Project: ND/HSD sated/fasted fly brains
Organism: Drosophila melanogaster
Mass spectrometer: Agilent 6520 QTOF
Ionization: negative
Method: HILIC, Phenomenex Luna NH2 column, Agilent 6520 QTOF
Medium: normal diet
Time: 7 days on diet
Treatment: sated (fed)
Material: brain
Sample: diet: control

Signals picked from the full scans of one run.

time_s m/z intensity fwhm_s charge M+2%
711 186.112 7.6e2 7 - -
711 582.554 6.8e2 19 - -
711 133.049 6.8e2 17 - -
711 320.970 6.7e2 9 - -
712 329.929 2.2e3 17 - -
712 810.395 1.6e3 21 - -
712 680.501 1.2e3 24 - -
712 636.523 7.8e2 16 - -
712 261.055 7.8e2 16 - -
712 682.499 7.5e2 18 - -
712 912.331 7.1e2 16 - -
713 574.567 1.3e3 22 - -
713 958.974 1.3e3 23 - -
713 217.119 1.1e3 36 - -
713 521.271 1.0e3 12 - -
713 1002.916 8.9e2 10 - -
713 970.300 8.3e2 21 - -
713 1030.010 8.1e2 32 - -
713 638.515 7.1e2 20 - -
714 448.668 2.1e3 22 - -
714 710.473 1.8e3 29 1 -
714 676.506 1.8e3 18 - -
714 566.583 1.6e3 21 - -
714 600.207 6.8e2 13 - -
715 516.608 1.5e3 24 - -
715 674.509 1.2e3 17 1 -
715 249.034 1.1e3 20 - -
715 814.385 1.1e3 8 - -
715 390.711 9.8e2 15 - -
715 694.484 7.8e2 21 - -
716 276.932 2.2e3 17 1 -
716 260.918 2.2e3 19 - -
716 580.558 1.2e3 18 - -
716 636.517 1.1e3 19 - -
716 624.542 1.1e3 17 - -
716 282.778 9.3e2 25 - -
717 678.505 2.3e3 21 - -
717 388.712 2.0e3 23 - -
717 578.561 2.0e3 21 - -
717 458.650 1.5e3 21 - -
717 790.429 1.3e3 21 - -
717 434.889 1.1e3 17 1 53
717 734.471 9.8e2 12 - -
717 634.520 8.9e2 20 - -
717 292.138 8.8e2 12 - -
717 286.772 8.2e2 7 - -
717 440.871 7.5e2 13 - -
718 616.551 2.1e3 23 - -
718 336.898 1.9e3 10 - -
718 210.931 1.8e3 12 - -
718 382.719 1.8e3 20 - -
718 313.908 1.5e3 14 - -
718 380.908 1.4e3 12 - -
718 734.464 1.2e3 23 - -
718 462.645 1.0e3 22 - -
719 314.904 2.3e3 14 - -
719 576.564 2.3e3 23 - -
719 622.544 2.2e3 21 - -
719 518.605 1.8e3 21 - -
719 284.774 1.4e3 28 - -
719 812.393 1.4e3 22 - -
719 460.646 1.4e3 25 - -
719 311.912 1.4e3 17 - -
719 808.400 1.3e3 21 - -
719 244.129 9.7e2 19 - -
719 522.598 8.3e2 19 - -
719 852.382 8.0e2 20 - -
719 275.935 7.7e2 5 - -
719 342.731 7.7e2 19 - -
719 972.285 7.1e2 5 - -
719 1028.256 6.8e2 18 - -
720 498.638 2.2e3 23 - -
720 518.252 2.1e3 12 1 -
720 556.596 1.7e3 19 - -
720 96.922 1.5e3 27 - -
720 736.466 1.4e3 20 - -
720 738.462 1.3e3 20 - -
720 508.626 1.1e3 18 - -
720 854.375 1.0e3 15 - -
720 1000.919 8.0e2 15 - -
721 798.418 2.0e3 20 - -
721 134.915 1.2e3 36 - -
721 1030.254 7.1e2 13 - -
722 187.041 2.3e3 6 - -
722 248.837 2.1e3 6 - -
722 252.833 1.5e3 7 - -
722 366.751 7.3e2 3 - -
723 490.681 1.8e3 8 - -
723 550.637 1.7e3 5 - -
723 548.641 1.6e3 4 - -
723 492.679 1.6e3 5 - -
723 430.727 1.4e3 4 - -
723 372.768 1.1e3 9 - -
723 608.598 1.1e3 4 - -
723 252.830 1.0e3 10 - -
723 376.763 9.9e2 4 - -
723 552.638 8.3e2 4 - -
724 314.811 2.2e3 8 - -
724 472.718 1.8e3 6 - -
724 146.983 1.5e3 13 - -
724 318.804 1.5e3 9 - -
724 540.231 7.0e2 5 - -
724 416.756 6.9e2 6 - -
725 280.895 2.3e3 20 - -
725 480.733 1.9e3 4 - -
725 422.771 1.8e3 9 - -
725 420.776 1.8e3 8 - -
725 538.688 1.5e3 5 - -
725 260.846 1.4e3 9 - -
725 374.769 1.3e3 8 - -
725 540.683 1.3e3 5 - -
725 478.732 1.3e3 10 - -
725 434.723 1.2e3 8 - -
725 340.932 8.8e2 10 - -
725 340.851 8.8e2 18 - -
725 148.980 7.8e2 6 - -
725 968.002 7.3e2 22 - -
726 171.028 2.1e3 10 - -
726 362.896 2.0e3 28 - -
726 200.889 1.8e3 21 - -
726 364.811 1.7e3 15 - -
726 362.816 1.6e3 22 - -
726 306.854 1.6e3 27 - -
726 364.892 1.5e3 22 - -
726 462.766 1.3e3 6 - -
726 298.841 1.3e3 18 - -
726 356.805 1.2e3 8 - -
726 338.854 1.0e3 16 - -
726 446.893 7.9e2 12 - -
726 1002.928 7.9e2 10 - -
726 420.852 7.6e2 15 - -
726 274.878 6.7e2 23 - -
727 238.886 2.1e3 26 - -
727 298.923 1.1e3 27 - -
727 230.917 1.1e3 21 - -
727 89.024 9.2e2 10 - -
727 306.024 9.0e2 9 - -
727 227.199 8.3e2 29 - -
728 320.890 1.5e3 15 - -
728 402.813 1.2e3 11 - -
728 257.045 8.1e2 8 - -
728 234.000 7.2e2 11 - -
728 59.085 6.8e2 52 - -
728 446.810 6.7e2 6 - -
729 180.930 1.7e3 19 - -
729 469.025 1.7e3 27 - -
729 402.896 1.2e3 9 - -
729 364.975 1.2e3 12 - -
729 258.047 1.1e3 21 - -
729 264.924 1.1e3 27 - -
729 526.739 1.0e3 11 - -
729 468.856 9.6e2 15 - -
729 444.815 9.5e2 18 - -
729 470.944 8.7e2 12 - -
729 1030.018 7.2e2 20 - -
729 239.039 6.9e2 17 - -
729 492.822 6.8e2 7 - -
730 468.943 1.9e3 23 - -
730 402.977 1.6e3 16 - -
730 224.933 1.6e3 32 - -
730 248.895 1.4e3 30 - -
730 444.980 1.4e3 22 - -
730 338.933 1.4e3 17 - -
730 404.809 1.3e3 19 - -
730 264.927 1.0e3 12 - -
730 528.741 9.7e2 12 - -
730 526.980 7.5e2 6 - -
731 410.899 1.6e3 32 - -
731 412.820 1.4e3 22 - -
731 388.939 1.4e3 21 - -
731 386.859 1.3e3 10 - -
731 322.967 1.3e3 10 - -
731 468.782 1.3e3 22 - -
731 143.021 1.2e3 39 - -
731 296.926 1.2e3 23 - -
731 282.893 1.1e3 14 - -
731 404.883 8.8e2 10 - -
731 526.899 8.2e2 7 - -
731 234.003 7.3e2 17 - -
732 386.853 1.5e3 18 - -
732 508.942 1.4e3 14 - -
732 240.882 1.4e3 28 - -
732 444.899 1.2e3 22 - -
732 256.926 1.2e3 12 - -
732 346.927 1.1e3 14 - -
732 458.822 1.0e3 7 - -
732 508.782 8.3e2 9 - -
732 440.947 7.6e2 11 - -
732 120.039 6.8e2 61 - -
732 360.905 6.7e2 7 - -
733 550.946 1.3e3 21 - -
733 551.027 8.4e2 18 - -
733 462.776 8.3e2 5 - -
733 428.933 7.2e2 11 - -
733 691.974 6.9e2 74 - -
734 574.992 1.5e3 15 - -
734 492.902 1.2e3 28 - -
734 378.933 9.2e2 11 - -
734 470.937 8.8e2 13 - -
735 368.893 1.3e3 15 - -
